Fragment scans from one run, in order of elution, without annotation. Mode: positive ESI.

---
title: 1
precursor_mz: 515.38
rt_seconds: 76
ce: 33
mz_values: [341.29, 432.39, 458.40, 469.49, 470.43, 497.48]
intensity_values: [114, 98, 116, 999, 248, 82]

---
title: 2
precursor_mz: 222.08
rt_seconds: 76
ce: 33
mz_values: [112.97, 169.01, 186.90, 203.93, 204.80]
intensity_values: [96, 89, 999, 80, 217]

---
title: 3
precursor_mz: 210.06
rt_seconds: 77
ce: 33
mz_values: [174.95, 193.00]
intensity_values: [55, 999]

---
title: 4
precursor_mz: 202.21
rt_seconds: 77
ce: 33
mz_values: [61.89, 101.91, 146.06]
intensity_values: [74, 999, 115]

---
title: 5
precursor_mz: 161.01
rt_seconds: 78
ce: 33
mz_values: [107.08, 117.96, 129.93, 132.07, 133.06, 143.03, 144.15, 146.13, 159.37, 161.02]
intensity_values: [24, 13, 10, 11, 10, 16, 99, 14, 16, 999]

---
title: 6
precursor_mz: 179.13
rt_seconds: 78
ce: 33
mz_values: [129.99, 132.04, 133.01, 147.93, 161.03, 162.09]
intensity_values: [72, 999, 72, 184, 55, 50]

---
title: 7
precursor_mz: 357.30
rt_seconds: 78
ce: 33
mz_values: [131.93, 179.09]
intensity_values: [49, 999]

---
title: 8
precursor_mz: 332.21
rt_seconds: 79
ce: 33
mz_values: [151.99, 170.04, 314.23, 315.24]
intensity_values: [61, 81, 999, 107]

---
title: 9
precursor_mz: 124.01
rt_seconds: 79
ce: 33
mz_values: [106.92]
intensity_values: [999]

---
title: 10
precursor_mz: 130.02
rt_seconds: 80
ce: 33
mz_values: [83.84, 130.00]
intensity_values: [999, 813]

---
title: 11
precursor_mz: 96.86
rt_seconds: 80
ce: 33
mz_values: [95.99, 96.86]
intensity_values: [470, 999]

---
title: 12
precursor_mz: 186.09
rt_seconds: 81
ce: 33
mz_values: [140.04, 169.00]
intensity_values: [198, 999]

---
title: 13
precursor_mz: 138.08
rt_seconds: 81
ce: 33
mz_values: [121.01]
intensity_values: [999]

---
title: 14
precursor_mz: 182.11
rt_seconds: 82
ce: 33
mz_values: [136.01, 164.92]
intensity_values: [204, 999]

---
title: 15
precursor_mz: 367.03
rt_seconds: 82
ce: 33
mz_values: [164.97, 168.95, 182.13, 186.11]
intensity_values: [87, 97, 702, 999]

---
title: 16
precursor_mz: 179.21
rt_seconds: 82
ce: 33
mz_values: [120.07, 129.93, 132.00, 132.91, 148.04, 161.05, 162.13]
intensity_values: [41, 66, 999, 129, 70, 54, 44]

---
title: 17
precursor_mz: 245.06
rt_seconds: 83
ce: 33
mz_values: [112.92]
intensity_values: [999]

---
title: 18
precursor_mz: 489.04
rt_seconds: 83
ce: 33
mz_values: [245.01, 472.36]
intensity_values: [999, 323]

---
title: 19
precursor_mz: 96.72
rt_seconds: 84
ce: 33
mz_values: [68.94, 96.89]
intensity_values: [5, 999]

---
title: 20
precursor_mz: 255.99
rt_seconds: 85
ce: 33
mz_values: [238.91]
intensity_values: [999]

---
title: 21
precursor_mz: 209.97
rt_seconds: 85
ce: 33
mz_values: [174.93, 177.94, 192.96]
intensity_values: [59, 103, 999]

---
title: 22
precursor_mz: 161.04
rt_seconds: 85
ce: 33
mz_values: [106.87, 120.01, 129.97, 131.98, 142.88, 143.96, 161.08]
intensity_values: [282, 41, 40, 82, 46, 999, 102]

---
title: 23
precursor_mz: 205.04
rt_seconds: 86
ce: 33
mz_values: [148.84, 169.10, 170.11, 185.99, 187.08, 187.93]
intensity_values: [97, 105, 247, 516, 999, 129]

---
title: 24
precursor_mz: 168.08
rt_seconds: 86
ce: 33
mz_values: [125.90, 150.96, 152.06]
intensity_values: [541, 999, 51]

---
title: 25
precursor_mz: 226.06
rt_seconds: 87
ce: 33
mz_values: [162.87, 208.82]
intensity_values: [97, 999]

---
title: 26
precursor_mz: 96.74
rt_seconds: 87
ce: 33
mz_values: [95.83, 96.87]
intensity_values: [411, 999]

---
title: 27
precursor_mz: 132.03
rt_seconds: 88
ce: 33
mz_values: [85.88]
intensity_values: [999]

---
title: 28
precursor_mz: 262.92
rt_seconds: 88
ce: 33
mz_values: [132.04, 172.97, 182.16, 187.00, 213.14, 216.10, 217.11, 230.86, 245.05, 249.15]
intensity_values: [999, 331, 124, 320, 75, 925, 211, 804, 145, 205]

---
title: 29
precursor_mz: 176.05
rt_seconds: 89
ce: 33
mz_values: [129.94, 159.03]
intensity_values: [999, 51]

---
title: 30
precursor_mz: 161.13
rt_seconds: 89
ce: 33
mz_values: [105.88, 106.98, 129.91, 131.98, 143.07, 144.09, 160.99]
intensity_values: [46, 252, 61, 80, 69, 999, 104]

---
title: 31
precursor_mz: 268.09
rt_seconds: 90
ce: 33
mz_values: [88.90, 135.98, 149.95, 151.09, 250.70]
intensity_values: [131, 999, 563, 56, 148]

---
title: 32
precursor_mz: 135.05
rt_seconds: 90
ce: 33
mz_values: [88.90]
intensity_values: [999]

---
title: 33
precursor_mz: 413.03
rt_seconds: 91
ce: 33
mz_values: [135.01, 148.93, 204.98, 279.03]
intensity_values: [42, 135, 92, 999]

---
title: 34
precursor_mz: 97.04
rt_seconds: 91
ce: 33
mz_values: [54.85, 96.90]
intensity_values: [205, 999]

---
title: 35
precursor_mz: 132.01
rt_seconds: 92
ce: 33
mz_values: [85.94]
intensity_values: [999]

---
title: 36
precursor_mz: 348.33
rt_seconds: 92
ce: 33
mz_values: [118.99, 135.99, 137.00, 151.95, 153.02, 268.20, 330.16]
intensity_values: [42, 999, 61, 48, 60, 44, 324]

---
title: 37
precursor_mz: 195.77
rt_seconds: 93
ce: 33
mz_values: [163.08, 163.88, 177.06, 177.97, 181.88]
intensity_values: [185, 999, 130, 60, 49]

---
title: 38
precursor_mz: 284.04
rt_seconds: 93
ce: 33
mz_values: [152.04]
intensity_values: [999]

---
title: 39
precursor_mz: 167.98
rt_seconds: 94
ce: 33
mz_values: [151.09]
intensity_values: [999]

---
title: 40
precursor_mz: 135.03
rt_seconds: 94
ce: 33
mz_values: [88.92, 134.98]
intensity_values: [999, 82]

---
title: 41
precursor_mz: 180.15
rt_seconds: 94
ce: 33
mz_values: [132.01, 133.01, 133.99, 135.15, 148.05, 160.94, 162.17, 162.99]
intensity_values: [72, 413, 428, 85, 42, 74, 131, 999]

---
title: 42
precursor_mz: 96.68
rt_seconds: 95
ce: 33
mz_values: [68.97, 96.92]
intensity_values: [11, 999]

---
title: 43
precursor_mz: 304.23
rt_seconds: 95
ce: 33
mz_values: [199.14, 286.27, 286.89]
intensity_values: [170, 150, 999]

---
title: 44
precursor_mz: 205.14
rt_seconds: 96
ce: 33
mz_values: [148.99, 169.00, 170.06, 185.98, 186.95, 187.91]
intensity_values: [110, 90, 291, 529, 999, 88]

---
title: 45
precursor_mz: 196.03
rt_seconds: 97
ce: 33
mz_values: [163.23, 163.87, 177.10, 177.96, 178.97, 181.70]
intensity_values: [218, 999, 83, 56, 43, 67]

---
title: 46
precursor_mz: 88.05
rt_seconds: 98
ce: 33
mz_values: [70.92, 87.98]
intensity_values: [12, 999]

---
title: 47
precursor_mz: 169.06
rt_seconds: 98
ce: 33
mz_values: [122.97, 141.19, 150.96, 151.91]
intensity_values: [250, 71, 41, 999]

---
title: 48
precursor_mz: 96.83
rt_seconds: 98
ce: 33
mz_values: [95.79, 96.88]
intensity_values: [451, 999]

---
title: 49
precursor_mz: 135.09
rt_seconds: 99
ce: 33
mz_values: [89.04, 134.98]
intensity_values: [999, 155]

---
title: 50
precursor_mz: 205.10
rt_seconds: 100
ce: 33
mz_values: [149.06, 169.02, 169.89, 186.11, 187.07, 187.99]
intensity_values: [114, 97, 258, 416, 999, 82]

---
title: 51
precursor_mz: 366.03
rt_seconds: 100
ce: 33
mz_values: [204.72, 279.08]
intensity_values: [54, 999]

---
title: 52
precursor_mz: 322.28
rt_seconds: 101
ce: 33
mz_values: [140.93, 141.90, 146.09, 155.13, 177.06, 234.14, 248.12, 265.34, 305.25, 306.22]
intensity_values: [45, 40, 72, 129, 127, 204, 249, 110, 999, 165]

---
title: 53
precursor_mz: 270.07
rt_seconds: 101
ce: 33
mz_values: [252.53, 253.20]
intensity_values: [261, 999]

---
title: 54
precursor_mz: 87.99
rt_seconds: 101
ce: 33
mz_values: [70.93, 87.91]
intensity_values: [5, 999]

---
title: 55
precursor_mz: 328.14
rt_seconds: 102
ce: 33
mz_values: [130.97, 148.95, 194.05, 195.17, 292.77, 310.32, 311.11]
intensity_values: [222, 999, 55, 86, 388, 135, 175]

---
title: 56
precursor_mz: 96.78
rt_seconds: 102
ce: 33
mz_values: [68.91, 96.96]
intensity_values: [7, 999]

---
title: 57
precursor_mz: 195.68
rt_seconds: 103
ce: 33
mz_values: [162.98, 163.90, 177.16, 178.13, 181.79]
intensity_values: [167, 999, 115, 66, 47]

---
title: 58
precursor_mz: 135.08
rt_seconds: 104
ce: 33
mz_values: [88.84, 135.14]
intensity_values: [999, 251]

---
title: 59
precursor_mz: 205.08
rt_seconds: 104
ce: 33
mz_values: [148.97, 169.07, 170.12, 174.03, 186.09, 187.04, 188.13]
intensity_values: [103, 85, 247, 42, 490, 999, 54]

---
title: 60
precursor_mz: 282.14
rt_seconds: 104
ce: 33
mz_values: [84.88, 135.98, 162.87, 211.24, 228.97, 246.89]
intensity_values: [80, 214, 92, 47, 999, 370]

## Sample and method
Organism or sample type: Nicotiana tabacum
Method: LC-MS positive ion mode, Thermo LTQ
Material: leaf
Strain: White Burley
Title: M-CMV infected Nicotiana tabacum
